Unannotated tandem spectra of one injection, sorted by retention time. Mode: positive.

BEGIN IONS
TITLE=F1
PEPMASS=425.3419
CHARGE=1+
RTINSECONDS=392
95.086 100
107.086 58
109.101 65
119.086 42
121.101 55
133.101 42
135.117 68
147.117 46
149.132 44
175.148 46
189.164 57
191.179 47
203.143 41
203.179 46
END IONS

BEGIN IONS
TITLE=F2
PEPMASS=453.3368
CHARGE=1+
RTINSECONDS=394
95.086 74
107.086 61
109.101 57
119.086 56
121.101 61
133.101 48
135.080 56
135.117 46
147.117 57
149.132 46
175.148 54
187.148 61
189.163 70
203.179 100
END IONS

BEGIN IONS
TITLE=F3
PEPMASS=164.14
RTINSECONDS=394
72.938 15
90.948 6
107.086 3
113.964 54
131.974 16
164.143 100
END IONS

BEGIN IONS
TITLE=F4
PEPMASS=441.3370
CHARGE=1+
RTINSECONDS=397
81.070 41
95.086 42
107.086 27
109.101 32
119.086 39
121.101 28
133.101 26
135.117 31
147.117 35
161.132 27
187.148 82
189.164 100
201.164 32
203.179 36
END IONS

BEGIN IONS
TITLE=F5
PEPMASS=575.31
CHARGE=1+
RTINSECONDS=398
137.060 4
163.075 5
217.122 8
235.133 21
236.136 5
263.128 100
264.131 27
END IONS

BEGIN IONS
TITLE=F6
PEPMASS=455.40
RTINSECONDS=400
95.086 12
107.086 7
109.101 8
121.101 10
123.117 7
135.117 10
160.076 34
186.091 11
200.107 8
203.179 7
426.373 32
427.376 6
438.373 100
439.376 28
END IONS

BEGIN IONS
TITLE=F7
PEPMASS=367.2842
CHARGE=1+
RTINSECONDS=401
55.055 15
67.055 67
69.034 27
69.070 36
79.055 19
81.070 100
83.086 23
93.071 22
95.086 95
107.086 23
109.101 53
121.102 26
123.117 24
133.101 16
END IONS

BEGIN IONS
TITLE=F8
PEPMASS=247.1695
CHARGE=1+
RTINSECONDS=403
119.086 4
133.101 15
145.101 9
159.117 5
161.133 4
201.164 100
202.167 14
219.174 4
247.169 7
END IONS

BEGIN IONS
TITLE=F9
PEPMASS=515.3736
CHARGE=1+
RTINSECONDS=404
95.086 63
107.086 28
109.102 44
121.101 57
135.117 32
149.132 27
163.148 31
175.148 25
189.164 52
191.180 100
201.164 41
203.179 30
217.159 35
263.164 40
END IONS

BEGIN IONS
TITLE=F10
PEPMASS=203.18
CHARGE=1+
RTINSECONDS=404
69.070 12
81.070 10
95.086 29
105.070 29
107.086 18
109.101 23
119.086 39
121.101 15
133.101 95
145.101 7
147.117 61
161.132 32
175.148 10
203.180 100
END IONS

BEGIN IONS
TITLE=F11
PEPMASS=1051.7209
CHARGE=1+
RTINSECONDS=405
83.011 38
95.086 9
205.194 6
433.344 21
477.334 28
493.364 30
537.355 100
538.357 17
END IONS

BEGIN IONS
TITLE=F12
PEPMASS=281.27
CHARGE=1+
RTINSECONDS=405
55.055 32
57.071 31
67.055 52
69.071 80
81.070 91
83.086 75
95.086 100
97.102 51
107.086 22
109.101 68
121.101 25
123.117 33
133.101 29
245.226 29
END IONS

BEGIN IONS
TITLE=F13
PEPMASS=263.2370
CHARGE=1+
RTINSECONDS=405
57.071 17
67.055 61
69.070 19
81.070 100
83.086 18
93.070 20
95.086 100
107.086 19
109.101 64
121.101 21
123.117 28
133.101 24
245.226 21
263.237 26
END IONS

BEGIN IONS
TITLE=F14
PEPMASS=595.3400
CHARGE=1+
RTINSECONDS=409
480.217 22
494.235 6
495.241 30
496.247 22
497.253 5
511.272 68
512.276 15
513.253 7
529.283 100
530.286 20
531.299 45
532.302 11
END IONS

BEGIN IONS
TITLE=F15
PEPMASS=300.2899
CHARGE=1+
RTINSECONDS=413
57.071 13
62.061 100
71.086 11
81.070 4
85.102 6
95.086 8
109.102 4
282.279 6
283.262 8
END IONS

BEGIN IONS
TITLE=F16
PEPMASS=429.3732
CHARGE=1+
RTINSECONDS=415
81.070 35
95.086 81
107.086 38
109.101 53
121.101 44
135.117 34
149.133 100
161.133 29
163.148 56
175.148 33
177.164 36
245.227 32
257.226 37
311.296 31
END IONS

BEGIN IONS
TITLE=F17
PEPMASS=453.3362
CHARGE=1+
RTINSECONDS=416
93.070 17
95.086 28
107.086 19
109.101 16
119.086 50
121.101 24
133.101 18
135.117 31
147.117 15
161.132 17
175.148 67
189.164 100
191.179 32
203.179 17
END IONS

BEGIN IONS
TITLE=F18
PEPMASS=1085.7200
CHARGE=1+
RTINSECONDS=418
553.351 81
554.354 100
555.357 28
END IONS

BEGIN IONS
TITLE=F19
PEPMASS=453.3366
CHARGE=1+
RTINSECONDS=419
93.070 17
95.086 25
107.086 19
109.102 16
119.086 51
121.102 27
133.101 16
135.117 30
161.133 16
175.148 72
189.164 100
191.180 35
203.180 19
217.159 15
END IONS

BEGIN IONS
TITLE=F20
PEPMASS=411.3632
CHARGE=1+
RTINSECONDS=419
81.071 37
95.086 100
107.086 62
109.102 48
119.086 26
121.102 62
135.117 42
149.133 56
161.133 29
163.148 98
175.148 29
177.164 33
189.164 44
203.180 35
END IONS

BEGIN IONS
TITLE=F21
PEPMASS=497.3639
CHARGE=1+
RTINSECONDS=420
81.071 29
95.086 60
107.086 34
109.102 48
119.086 45
121.102 38
133.101 30
135.117 33
147.117 28
159.117 42
187.148 37
191.180 58
201.164 100
203.180 29
END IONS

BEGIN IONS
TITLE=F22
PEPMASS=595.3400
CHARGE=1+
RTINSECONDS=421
245.047 15
261.079 17
262.086 25
280.097 22
281.106 17
294.077 49
432.196 11
447.221 14
449.236 73
450.241 23
451.252 24
465.268 35
467.284 100
468.288 19
END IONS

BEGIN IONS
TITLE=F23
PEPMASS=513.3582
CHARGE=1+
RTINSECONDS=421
95.086 25
107.086 23
119.086 23
121.101 27
133.101 18
135.117 29
147.117 14
161.133 17
175.149 100
189.164 52
191.180 32
195.138 34
203.143 18
203.180 18
END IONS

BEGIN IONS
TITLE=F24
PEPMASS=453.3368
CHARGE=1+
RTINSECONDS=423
95.086 50
107.086 39
109.101 43
119.086 67
121.101 40
135.117 35
175.148 59
187.148 41
189.164 100
191.180 38
201.164 40
205.159 97
229.159 76
233.154 66
END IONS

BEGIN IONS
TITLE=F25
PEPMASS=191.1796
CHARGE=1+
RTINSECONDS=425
55.055 9
69.070 27
81.070 15
83.086 19
93.070 23
95.086 78
97.101 13
107.086 47
109.101 44
121.101 89
123.117 8
135.117 78
149.132 18
191.179 100
END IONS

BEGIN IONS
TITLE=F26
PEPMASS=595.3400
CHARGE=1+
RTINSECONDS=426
436.227 63
449.236 84
450.240 17
451.251 99
452.256 29
453.267 100
454.271 19
467.239 20
469.262 17
470.270 40
471.277 33
484.249 77
493.285 74
494.290 17
END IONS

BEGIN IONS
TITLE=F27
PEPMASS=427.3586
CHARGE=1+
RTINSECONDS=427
81.071 41
95.086 74
107.086 43
109.102 60
121.102 58
123.117 41
135.117 81
149.133 37
163.149 47
175.148 60
177.164 34
191.144 81
203.144 89
427.359 100
END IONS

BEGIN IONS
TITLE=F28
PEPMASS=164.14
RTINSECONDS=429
72.938 20
90.948 9
113.964 76
131.974 22
164.143 100
END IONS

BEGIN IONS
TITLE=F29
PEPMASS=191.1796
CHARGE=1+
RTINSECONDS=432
55.055 6
69.071 28
81.070 14
83.086 17
93.070 22
95.086 69
97.102 13
107.086 45
109.101 37
121.101 76
123.117 8
135.117 65
149.133 20
191.180 100
END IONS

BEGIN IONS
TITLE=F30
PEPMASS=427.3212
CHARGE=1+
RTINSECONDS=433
57.071 19
69.070 100
81.070 24
83.086 30
95.086 37
107.086 23
109.101 29
121.101 22
135.117 22
147.117 18
149.133 24
187.148 17
381.315 48
427.319 30
END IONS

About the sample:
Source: Euphorbiaceae
Acquired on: Q-Exactive Plus
Preparation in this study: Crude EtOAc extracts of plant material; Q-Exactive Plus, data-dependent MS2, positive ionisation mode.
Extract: ethyl acetate
Material: plant crude extract
Setting: New Caledonia
Method: Q-Exactive Plus, ddMS2, positive mode
Dataset: New Caledonian Euphorbiaceae part1
Accession: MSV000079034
